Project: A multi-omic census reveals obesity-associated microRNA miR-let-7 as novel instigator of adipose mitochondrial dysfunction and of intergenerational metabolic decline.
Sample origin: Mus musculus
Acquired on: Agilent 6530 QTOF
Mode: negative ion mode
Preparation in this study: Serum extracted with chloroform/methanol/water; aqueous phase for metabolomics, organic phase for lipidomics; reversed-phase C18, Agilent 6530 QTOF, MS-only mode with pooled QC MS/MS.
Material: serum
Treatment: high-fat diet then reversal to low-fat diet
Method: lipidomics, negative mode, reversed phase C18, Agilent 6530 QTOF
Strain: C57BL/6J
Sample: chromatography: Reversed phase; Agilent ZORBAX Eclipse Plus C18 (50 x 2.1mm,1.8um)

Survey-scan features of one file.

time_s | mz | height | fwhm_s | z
480 | 202.029 | 1.4e3 | 29 | -
481 | 511.348 | 1.4e3 | 48 | -
482 | 159.076 | 1.4e3 | 14 | -
482 | 765.623 | 1.3e3 | 8 | -
482 | 397.226 | 1.2e3 | 5 | -
483 | 150.997 | 1.3e3 | 12 | -
483 | 365.030 | 1.2e3 | 13 | -
483 | 526.983 | 1.1e3 | 3 | -
484 | 155.028 | 1.3e3 | 2 | -
484 | 381.226 | 1.1e3 | 17 | -
484 | 710.020 | 1.1e3 | 5 | -
484 | 622.614 | 1.1e3 | 7 | -
485 | 658.586 | 3.3e3 | 6 | 1
485 | 423.139 | 1.4e3 | 10 | -
485 | 447.026 | 1.3e3 | 11 | -
485 | 722.662 | 2.7e3 | 11 | 1
485 | 736.630 | 2.7e3 | 5 | -
485 | 421.159 | 1.8e3 | 6 | -
485 | 269.246 | 1.3e3 | 9 | -
486 | 341.108 | 1.9e3 | 21 | -
486 | 340.122 | 1.3e3 | 5 | -
486 | 366.998 | 1.2e3 | 9 | -
486 | 363.249 | 1.1e3 | 62 | -
486 | 375.178 | 1.1e3 | 11 | -
486 | 660.587 | 1.4e3 | 7 | -
486 | 401.134 | 1.1e3 | 9 | -
487 | 288.016 | 1.4e3 | 5 | -
487 | 692.629 | 1.3e3 | 2 | -
487 | 365.026 | 1.3e3 | 7 | -
487 | 253.030 | 1.3e3 | 8 | -
487 | 810.649 | 1.3e3 | 6 | -
487 | 219.007 | 1.2e3 | 5 | -
487 | 182.986 | 1.2e3 | 5 | -
488 | 421.155 | 1.9e3 | 85 | -
488 | 686.603 | 1.5e3 | 11 | 1
488 | 668.634 | 1.5e3 | 4 | -
488 | 664.622 | 2.1e3 | 11 | 1
488 | 756.665 | 2.1e3 | 9 | 1
488 | 668.640 | 1.5e3 | 7 | -
489 | 179.056 | 1.6e3 | 18 | -
489 | 269.090 | 1.4e3 | 2 | -
489 | 786.672 | 1.3e3 | 8 | -
489 | 101.018 | 1.3e3 | 4 | -
489 | 526.990 | 1.1e3 | 8 | -
489 | 155.003 | 2.0e3 | 5 | -
489 | 826.624 | 1.6e3 | 8 | 1
490 | 732.632 | 1.2e3 | 11 | -
490 | 499.031 | 1.2e3 | 31 | -
490 | 234.975 | 1.3e3 | 48 | -
490 | 181.069 | 1.2e3 | 2 | -
491 | 725.645 | 2.2e3 | 9 | -
491 | 749.608 | 3.1e3 | 8 | 1
491 | 233.026 | 1.4e3 | 10 | -
491 | 806.648 | 1.3e3 | 9 | -
491 | 195.080 | 1.3e3 | 15 | -
491 | 227.200 | 1.3e3 | 18 | -
492 | 269.084 | 1.5e3 | 2 | -
492 | 520.957 | 1.1e3 | 3 | -
492 | 101.001 | 2.1e3 | 4 | -
492 | 203.028 | 1.3e3 | 3 | -
493 | 724.646 | 3.0e3 | 12 | -
494 | 159.077 | 1.5e3 | 3 | -
494 | 356.963 | 1.2e3 | 27 | -
494 | 552.030 | 1.2e3 | 5 | -
495 | 155.002 | 2.5e3 | 12 | -
495 | 325.182 | 1.3e3 | 104 | -
495 | 179.058 | 1.2e3 | 4 | -
495 | 1014.788 | 2.5e3 | 15 | -
496 | 990.783 | 1.6e3 | 12 | 1
496 | 409.308 | 1.4e3 | 47 | -
496 | 160.058 | 1.2e3 | 8 | -
496 | 181.068 | 1.1e3 | 8 | -
496 | 440.999 | 1.5e3 | 10 | -
496 | 220.999 | 1.4e3 | 5 | -
497 | 695.002 | 1.6e3 | 16 | -
497 | 159.076 | 1.6e3 | 3 | -
497 | 233.027 | 1.5e3 | 12 | -
497 | 454.116 | 1.3e3 | 23 | -
497 | 482.150 | 1.3e3 | 18 | -
497 | 447.031 | 1.2e3 | 12 | -
497 | 867.006 | 1.2e3 | 72 | -
497 | 269.244 | 1.1e3 | 8 | -
498 | 100.998 | 2.0e3 | 4 | -
498 | 321.000 | 1.8e3 | 24 | -
498 | 1015.794 | 1.7e3 | 13 | -
498 | 179.055 | 1.6e3 | 11 | -
498 | 118.969 | 1.6e3 | 46 | -
498 | 720.647 | 1.5e3 | 11 | -
498 | 965.998 | 1.5e3 | 112 | -
498 | 1038.788 | 1.4e3 | 7 | 1
498 | 401.137 | 1.2e3 | 4 | -
499 | 358.996 | 2.0e3 | 68 | -
499 | 253.033 | 1.6e3 | 5 | -
499 | 341.108 | 1.9e3 | 24 | -
499 | 138.019 | 1.5e3 | 82 | -
499 | 284.988 | 1.1e3 | 6 | -
500 | 552.034 | 1.4e3 | 49 | -
500 | 389.020 | 1.1e3 | 7 | -
500 | 217.121 | 2.6e3 | 6 | -
500 | 269.087 | 1.6e3 | 13 | -
